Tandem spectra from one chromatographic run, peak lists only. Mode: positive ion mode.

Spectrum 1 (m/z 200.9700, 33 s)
190.9888 = 999
162.9940 = 246
134.9989 = 209
200.9729 = 155
153.0098 = 111
84.9598 = 71
172.9782 = 65
116.9883 = 21
102.9704 = 19
177.9565 = 17
182.9027 = 17

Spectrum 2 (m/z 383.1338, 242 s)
319.1183 = 999
301.1069 = 865
365.1201 = 765
347.1133 = 724
301.1433 = 660
337.1290 = 607
273.1122 = 603
319.1546 = 523
227.1071 = 481
365.1703 = 468
347.1502 = 436
259.0967 = 430
229.1219 = 428
231.1024 = 420
157.1012 = 402
189.0919 = 398
291.1220 = 398
199.1118 = 390
255.1028 = 383
257.1158 = 355
213.0912 = 351
277.1070 = 349
203.1073 = 346
329.1052 = 343
275.1272 = 329
329.1338 = 320
187.1108 = 318
213.1274 = 318
159.1171 = 315
245.1170 = 314
173.0961 = 313
215.1077 = 308
217.1225 = 302
161.0963 = 299
205.0858 = 286
283.1321 = 284

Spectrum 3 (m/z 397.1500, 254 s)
333.1336 = 999
315.1223 = 950
379.1395 = 917
361.1288 = 824
287.1274 = 800
269.1171 = 616
227.1074 = 590
351.1456 = 555
397.1446 = 535
273.1121 = 506
245.1170 = 501
343.1173 = 445
315.1584 = 444
241.1235 = 439
215.1071 = 411
255.1018 = 409
297.1116 = 409
199.1126 = 402
229.1227 = 391
333.0964 = 389
189.0912 = 381
259.1322 = 378
271.1326 = 360
173.0963 = 356
171.1169 = 355
243.1387 = 354
187.1121 = 336
213.0913 = 336
231.1016 = 323
201.0911 = 321
305.1385 = 321
259.0964 = 318
361.1667 = 317
203.1066 = 316
301.1076 = 316
161.0968 = 312

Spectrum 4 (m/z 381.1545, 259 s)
317.1389 = 999
363.1460 = 981
381.1587 = 862
299.1277 = 849
345.1344 = 829
271.1326 = 725
229.1229 = 570
317.1018 = 512
257.1175 = 498
215.1064 = 487
335.1468 = 486
253.1223 = 462
275.1281 = 458
327.1236 = 443
271.0991 = 442
243.1380 = 432
289.1438 = 416
229.0868 = 414
211.1121 = 403
289.1133 = 400
303.1226 = 394
261.1115 = 370
335.1161 = 362
363.1013 = 360
187.1123 = 338
299.0915 = 327
157.1019 = 326
203.1070 = 320
183.1171 = 314
171.1174 = 312
245.1175 = 309
173.0966 = 304
189.0910 = 298
243.1009 = 290
247.1331 = 289
185.0960 = 288

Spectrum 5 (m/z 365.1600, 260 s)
365.1651 = 999
301.1443 = 648
347.1534 = 647
329.1396 = 485
283.1327 = 445
301.1075 = 429
347.1141 = 416
273.1122 = 409
319.1188 = 391
255.1377 = 386
241.1225 = 328
213.0914 = 317
319.1557 = 313
227.1071 = 313
213.1275 = 307
255.1016 = 305
273.1485 = 299
199.1120 = 288
259.1317 = 262
257.1177 = 259
157.1017 = 256
187.1112 = 253
229.1220 = 250
215.1069 = 249
171.1169 = 236
201.0905 = 227
311.1283 = 226
231.1017 = 216
329.1023 = 216
259.0946 = 209
245.1163 = 209
287.1292 = 207
217.1236 = 194
241.0859 = 193
185.1325 = 193
203.1075 = 192

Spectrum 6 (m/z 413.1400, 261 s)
349.1289 = 999
331.1174 = 929
377.1189 = 741
331.1544 = 712
303.1222 = 708
287.1274 = 607
395.1278 = 560
285.1121 = 528
229.1223 = 500
241.1225 = 488
359.1110 = 476
215.1077 = 476
377.1652 = 456
321.1318 = 425
189.0915 = 420
359.1510 = 415
257.1175 = 411
243.1012 = 410
259.1329 = 393
109.0648 = 393
313.1058 = 382
173.0960 = 382
83.0493 = 379
107.0856 = 367
201.0911 = 360
245.1173 = 359
289.1431 = 358
275.1278 = 355
231.1021 = 354
367.1393 = 327
95.0492 = 325
313.1425 = 318
135.0807 = 316
175.0753 = 311
289.1075 = 309
243.1378 = 308

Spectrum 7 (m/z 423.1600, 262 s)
405.1590 = 999
359.1513 = 752
387.1464 = 651
341.1393 = 649
313.1433 = 631
239.1078 = 522
377.1645 = 516
369.1346 = 498
271.1326 = 415
331.1530 = 404
295.1331 = 396
299.1278 = 394
345.1347 = 382
331.1187 = 373
253.1228 = 360
405.1161 = 355
109.0648 = 340
157.1015 = 333
269.1172 = 333
285.1121 = 333
267.1017 = 332
225.1277 = 330
257.1179 = 317
243.1384 = 315
359.1129 = 304
173.0961 = 302
201.0914 = 298
377.1234 = 296
243.1027 = 293
171.1170 = 291
211.1119 = 290
241.1237 = 290
227.1074 = 286
251.1434 = 283
159.0807 = 280
313.1070 = 275

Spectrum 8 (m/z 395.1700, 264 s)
395.1737 = 999
313.1434 = 800
331.1179 = 784
377.1665 = 757
331.1543 = 747
285.1122 = 731
359.1523 = 703
377.1179 = 676
303.1230 = 609
359.1099 = 607
313.1066 = 580
349.1290 = 520
285.1480 = 519
243.1018 = 481
241.1226 = 473
289.1077 = 427
215.1073 = 427
211.1123 = 418
295.1315 = 412
271.1316 = 408
201.0914 = 407
257.1178 = 407
213.1278 = 388
239.1072 = 388
187.1118 = 381
199.1120 = 377
253.1228 = 369
173.0968 = 366
287.1281 = 361
289.1438 = 358
157.1012 = 351
267.1375 = 340
341.1396 = 339
271.0991 = 327
119.0857 = 323
229.1223 = 314

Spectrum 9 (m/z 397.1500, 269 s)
333.1333 = 999
315.1223 = 959
361.1284 = 899
287.1275 = 745
379.1344 = 732
269.1173 = 626
351.1454 = 625
397.1442 = 571
273.1121 = 568
241.1225 = 472
305.1384 = 470
173.0961 = 440
227.1078 = 435
201.0908 = 419
215.1071 = 412
315.1589 = 412
217.1228 = 405
319.1166 = 398
255.1036 = 390
199.1123 = 384
297.1118 = 376
361.1664 = 375
203.1063 = 364
231.1017 = 363
189.0912 = 361
271.1331 = 361
245.1169 = 357
109.0647 = 354
187.1115 = 351
343.1208 = 348
301.1075 = 340
343.1515 = 333
171.1165 = 326
259.1331 = 318
213.0913 = 306
337.1284 = 306

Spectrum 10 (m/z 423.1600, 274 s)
405.1584 = 999
341.1386 = 882
359.1501 = 831
387.1436 = 781
313.1428 = 685
299.1274 = 533
253.1226 = 445
359.1076 = 443
405.1161 = 414
295.1324 = 409
377.1650 = 408
241.1214 = 391
345.1346 = 383
323.1267 = 383
271.1326 = 381
285.1472 = 370
313.1061 = 362
215.1070 = 353
145.1015 = 346
119.0856 = 344
187.1119 = 342
173.0959 = 341
267.1380 = 340
369.1327 = 328
363.1465 = 323
281.1170 = 322
171.1174 = 321
239.1067 = 309
341.1749 = 305
257.1174 = 301
211.1123 = 293
227.1071 = 291
229.1223 = 290
109.0648 = 288
147.0802 = 286
159.1169 = 284

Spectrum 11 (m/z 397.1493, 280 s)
333.1335 = 999
315.1224 = 863
379.1358 = 819
361.1264 = 769
287.1276 = 676
397.1441 = 578
351.1449 = 575
269.1171 = 520
227.1075 = 500
273.1120 = 494
241.1227 = 488
315.1586 = 470
343.1187 = 460
243.1378 = 426
215.1076 = 400
199.1110 = 389
305.1374 = 384
229.1224 = 381
259.1328 = 379
245.1172 = 376
343.1549 = 373
271.1328 = 371
361.1684 = 368
157.1009 = 362
175.0760 = 360
297.1115 = 356
213.1264 = 353
187.1122 = 352
297.1480 = 350
291.1231 = 347
301.1065 = 346
159.0811 = 344
173.0966 = 344
203.1060 = 343
171.1168 = 326
379.1776 = 324

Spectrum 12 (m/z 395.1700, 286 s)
377.1639 = 999
359.1502 = 985
313.1428 = 981
331.1542 = 980
377.1165 = 784
331.1173 = 744
285.1450 = 674
285.1173 = 632
341.1391 = 606
229.1222 = 527
349.1271 = 521
313.1065 = 518
349.1647 = 512
271.1318 = 508
257.1169 = 499
267.1381 = 471
243.1384 = 439
359.1118 = 435
227.1081 = 435
211.1124 = 428
243.1015 = 422
183.1177 = 421
303.1228 = 421
83.0493 = 412
157.1012 = 407
225.1275 = 400
303.1589 = 399
187.1118 = 386
197.1321 = 386
173.0955 = 384
299.1277 = 381
213.1274 = 377
215.1059 = 373
287.1274 = 372
295.1333 = 371
239.1431 = 363

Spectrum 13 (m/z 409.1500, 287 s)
409.1459 = 999
391.1343 = 623
345.1339 = 542
299.1278 = 422
327.1220 = 395
373.1248 = 395
363.1453 = 359
327.1598 = 319
345.1712 = 299
391.1781 = 296
257.1173 = 285
285.1122 = 273
317.1378 = 260
271.1324 = 256
229.1226 = 253
373.1717 = 236
253.1229 = 234
225.1283 = 225
227.1071 = 222
281.1168 = 220
355.1555 = 209
303.1228 = 207
285.1483 = 205
199.1113 = 202
255.1387 = 197
187.1122 = 194
189.0917 = 192
309.1118 = 189
301.1431 = 188
161.0959 = 185
171.1164 = 184
239.1069 = 184
331.1171 = 182
213.0913 = 181
201.0908 = 180
283.1323 = 180

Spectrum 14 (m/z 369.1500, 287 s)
305.1377 = 999
351.1443 = 981
333.1331 = 958
287.1274 = 923
259.1331 = 707
245.1175 = 652
217.1223 = 565
323.1497 = 545
277.1435 = 531
241.1223 = 518
315.1219 = 513
171.1168 = 432
173.0964 = 428
369.1514 = 427
231.1378 = 423
199.1120 = 416
203.1067 = 406
243.1384 = 404
291.1212 = 388
305.1016 = 380
189.1260 = 377
187.1123 = 367
213.1269 = 343
263.1281 = 342
145.1016 = 329
159.0806 = 329
189.0907 = 328
231.1020 = 327
273.1122 = 326
173.1329 = 325
161.0965 = 324
201.0917 = 324
157.1018 = 318
215.1074 = 313
177.0911 = 312
159.1170 = 310

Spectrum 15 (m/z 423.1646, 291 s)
423.1686 = 999
405.1550 = 768
359.1494 = 698
341.1387 = 681
387.1414 = 675
313.1428 = 575
299.1270 = 473
295.1321 = 453
267.1375 = 409
281.1164 = 370
285.1480 = 362
215.1078 = 341
331.1531 = 335
377.1635 = 323
211.1119 = 315
369.1297 = 311
323.1277 = 303
369.1746 = 300
387.1830 = 291
203.1068 = 277
173.0960 = 277
255.1378 = 274
297.1486 = 274
201.0908 = 270
345.1344 = 268
285.1123 = 249
315.1593 = 248
269.1176 = 247
341.1752 = 247
161.0960 = 246
269.1529 = 246
189.0910 = 244
253.1223 = 242
271.1324 = 236
107.0856 = 236
239.1058 = 234

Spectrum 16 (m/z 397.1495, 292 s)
333.1330 = 999
379.1347 = 934
287.1273 = 817
315.1216 = 783
361.1240 = 783
315.1585 = 731
351.1445 = 680
361.1671 = 673
305.1374 = 640
273.1118 = 589
245.1172 = 553
259.1333 = 547
343.1195 = 545
227.1070 = 515
297.1481 = 500
161.0961 = 498
269.1190 = 482
203.1072 = 469
333.1695 = 467
297.1118 = 466
343.1501 = 448
379.1763 = 442
225.1286 = 438
199.1115 = 430
213.1284 = 420
213.0916 = 415
107.0854 = 403
229.1223 = 399
173.0965 = 392
217.1227 = 386
189.0913 = 383
241.1232 = 383
319.1176 = 382
109.0647 = 382
291.1224 = 364
273.1464 = 363

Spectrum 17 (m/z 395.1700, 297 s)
377.1635 = 999
331.1545 = 980
359.1496 = 820
313.1428 = 768
285.1486 = 712
331.1171 = 601
271.1329 = 523
377.1230 = 484
341.1390 = 444
267.1376 = 444
229.1221 = 439
349.1633 = 426
243.1385 = 424
303.1591 = 423
349.1281 = 390
225.1275 = 381
243.1010 = 380
285.1125 = 375
157.1015 = 373
241.1236 = 366
295.1323 = 361
215.1084 = 359
187.1123 = 358
257.1182 = 357
201.0907 = 349
359.1116 = 344
313.1068 = 341
317.1392 = 332
257.1533 = 318
199.1114 = 313
303.1234 = 306
299.1275 = 297
159.0809 = 297
173.0962 = 289
197.0965 = 284
239.1070 = 277

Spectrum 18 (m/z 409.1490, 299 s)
409.1434 = 999
391.1341 = 720
345.1339 = 683
299.1273 = 508
327.1592 = 449
345.1707 = 436
363.1443 = 428
373.1246 = 414
271.1330 = 401
327.1222 = 350
373.1683 = 330
317.1384 = 327
255.1380 = 300
257.1180 = 299
355.1553 = 286
253.1231 = 280
391.1791 = 272
225.1275 = 266
285.1478 = 265
215.1071 = 265
313.1429 = 264
283.1326 = 257
211.1115 = 249
227.1076 = 248
173.0962 = 243
197.1324 = 243
199.1120 = 241
303.1230 = 241
285.1125 = 238
239.1084 = 237
109.0650 = 237
229.1226 = 235
187.1117 = 234
243.1382 = 233
281.1183 = 232
157.1015 = 224

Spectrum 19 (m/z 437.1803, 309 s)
401.1624 = 999
373.1685 = 923
355.1540 = 908
309.1482 = 761
327.1590 = 751
419.1751 = 730
267.1383 = 603
253.1220 = 584
327.1223 = 575
313.1426 = 571
373.1274 = 533
109.0648 = 530
337.1419 = 528
383.1482 = 507
295.1322 = 499
123.0806 = 489
225.1280 = 481
133.1010 = 479
229.1227 = 465
419.1302 = 451
187.1118 = 445
173.0960 = 445
345.1345 = 445
341.1380 = 444
283.1323 = 435
157.1018 = 426
107.0855 = 426
355.1164 = 425
135.0803 = 422
119.0855 = 419
281.1535 = 413
171.1167 = 412
299.1269 = 407
391.1369 = 405
377.1613 = 392
241.1217 = 391

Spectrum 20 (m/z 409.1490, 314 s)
409.1429 = 999
391.1328 = 584
391.1845 = 457
345.1341 = 444
345.1693 = 429
327.1593 = 409
373.1683 = 399
299.1276 = 393
327.1225 = 361
299.1637 = 346
363.1436 = 342
257.1166 = 300
373.1210 = 297
317.1378 = 295
285.1443 = 290
313.1423 = 288
285.1117 = 276
355.1546 = 271
229.1223 = 271
215.1073 = 265
171.1170 = 257
213.1270 = 254
189.0911 = 250
239.1074 = 249
281.1495 = 236
271.1321 = 235
175.0756 = 233
243.1379 = 231
267.1383 = 226
301.1448 = 225
201.0903 = 223
107.0856 = 223
349.1260 = 222
175.0081 = 220
253.1219 = 220
257.1539 = 219

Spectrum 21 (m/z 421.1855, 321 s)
421.1903 = 999
385.1662 = 431
403.1831 = 423
357.1729 = 337
403.1382 = 333
357.1290 = 278
339.1597 = 269
297.1480 = 238
311.1634 = 202
329.1382 = 195
267.1382 = 194
367.1544 = 187
375.1806 = 181
173.0961 = 178
329.1758 = 178
251.1437 = 173
159.1171 = 172
375.1431 = 170
315.1591 = 168
293.1532 = 165
225.1276 = 165
269.1538 = 164
227.1069 = 164
195.1171 = 162
189.0906 = 159
109.0648 = 158
171.1169 = 158
243.1390 = 152
145.1010 = 152
229.1223 = 151
311.1270 = 151
255.1380 = 151
241.1222 = 150
215.1068 = 148
95.0855 = 146
161.0965 = 146

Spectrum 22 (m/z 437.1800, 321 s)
355.1544 = 999
419.1759 = 998
401.1592 = 784
373.1657 = 754
309.1477 = 735
327.1598 = 705
313.1420 = 633
383.1490 = 449
345.1697 = 448
119.0856 = 436
419.1294 = 430
159.1168 = 428
391.1736 = 425
157.1013 = 403
105.0700 = 398
299.1281 = 397
341.1393 = 397
173.0961 = 392
285.1486 = 389
311.1644 = 388
253.1231 = 378
331.1536 = 378
145.1013 = 371
281.1162 = 371
203.1066 = 361
151.0758 = 345
287.1280 = 339
267.1370 = 338
229.1221 = 336
95.0493 = 335
135.0805 = 334
297.1483 = 334
295.1322 = 333
225.1281 = 325
285.1133 = 324
293.1530 = 323

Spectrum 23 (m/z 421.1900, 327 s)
421.1884 = 999
357.1702 = 510
403.1814 = 491
339.1595 = 374
403.1276 = 348
217.1781 = 329
385.1678 = 306
357.1326 = 275
311.1637 = 258
119.0855 = 237
375.1404 = 235
297.1475 = 219
385.1273 = 219
109.0648 = 215
237.1276 = 206
173.0962 = 203
293.1533 = 202
311.1273 = 196
375.1819 = 186
145.1015 = 183
161.0962 = 181
367.1551 = 175
269.1533 = 172
241.1228 = 171
315.1219 = 169
209.1327 = 167
343.1548 = 166
329.1382 = 165
183.1173 = 159
329.1749 = 158
315.1589 = 157
199.1120 = 152
123.0805 = 148
157.1014 = 147
321.1505 = 147
243.1389 = 146

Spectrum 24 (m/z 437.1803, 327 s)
437.1867 = 999
419.1733 = 443
355.1544 = 438
401.1591 = 422
373.1665 = 375
383.1459 = 293
327.1588 = 282
267.1374 = 274
337.1427 = 272
313.1439 = 260
183.1169 = 236
281.1529 = 230
391.1780 = 230
171.1173 = 219
119.0857 = 217
295.1324 = 215
309.1479 = 211
391.1371 = 211
109.0650 = 210
211.1116 = 208
189.0908 = 205
107.0857 = 204
331.1533 = 203
199.1121 = 196
345.1706 = 193
157.1018 = 191
355.1920 = 187
239.1069 = 186
187.1118 = 184
311.1625 = 183
377.1607 = 183
83.0493 = 181
255.1371 = 180
419.1295 = 180
281.1166 = 178
215.1065 = 178

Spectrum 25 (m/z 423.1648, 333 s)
423.1594 = 999
359.1489 = 587
341.1380 = 431
405.1473 = 425
313.1429 = 399
387.1378 = 399
405.2013 = 352
341.1758 = 342
387.1882 = 310
359.1872 = 310
243.1384 = 267
377.1561 = 259
187.1120 = 258
213.1271 = 251
229.1213 = 248
369.1715 = 246
331.1546 = 245
299.1276 = 242
107.0858 = 240
253.1229 = 239
119.0856 = 235
271.1322 = 234
227.1074 = 212
161.0962 = 208
175.1120 = 208
157.1012 = 206
295.1319 = 204
171.1171 = 200
327.1231 = 200
317.1388 = 199
227.1431 = 196
143.0855 = 195
173.0966 = 194
267.1382 = 194
345.1341 = 193
313.1791 = 189

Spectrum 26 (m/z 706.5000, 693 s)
495.2659 = 999
439.2036 = 554
551.3287 = 487
607.3917 = 465
383.1412 = 313
663.4554 = 288
327.0778 = 142

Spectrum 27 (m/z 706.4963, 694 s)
495.2661 = 999
551.3287 = 584
607.3922 = 525
439.2038 = 466
663.4536 = 309
383.1411 = 233
327.0782 = 101
648.1845 = 11

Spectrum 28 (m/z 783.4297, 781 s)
783.4313 = 999
555.2219 = 481
329.0276 = 138
270.9862 = 105
273.1805 = 48
198.9652 = 19
453.2853 = 12
561.7409 = 11
242.7853 = 11
630.6437 = 11
446.2416 = 11
446.1787 = 10
667.7076 = 10
367.1770 = 10

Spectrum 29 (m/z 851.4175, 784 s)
783.4310 = 999
555.2214 = 392
329.0280 = 115
270.9863 = 84
273.1795 = 45
288.9967 = 17
148.9258 = 17
345.0245 = 16
198.9644 = 14

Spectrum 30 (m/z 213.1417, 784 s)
213.1421 = 999
145.0430 = 302
129.0479 = 187
195.1313 = 174
197.1106 = 103
179.1000 = 60
131.0272 = 52
162.9929 = 37
147.0222 = 29
113.0165 = 18
95.0161 = 11
148.9773 = 9
195.0947 = 8
148.9438 = 7

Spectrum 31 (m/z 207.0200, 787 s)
115.9642 = 999
133.9747 = 415
184.0017 = 140
116.9720 = 80
156.9908 = 74
165.9912 = 72
155.9749 = 19
138.9801 = 17
153.9593 = 13
165.1138 = 12
207.0176 = 10

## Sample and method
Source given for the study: environmental samples
MS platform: Q Exactive
Extract: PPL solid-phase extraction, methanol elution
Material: seawater dissolved organic matter
Method: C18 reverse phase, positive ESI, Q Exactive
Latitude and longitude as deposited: 34.85 N, 121.55 W
Data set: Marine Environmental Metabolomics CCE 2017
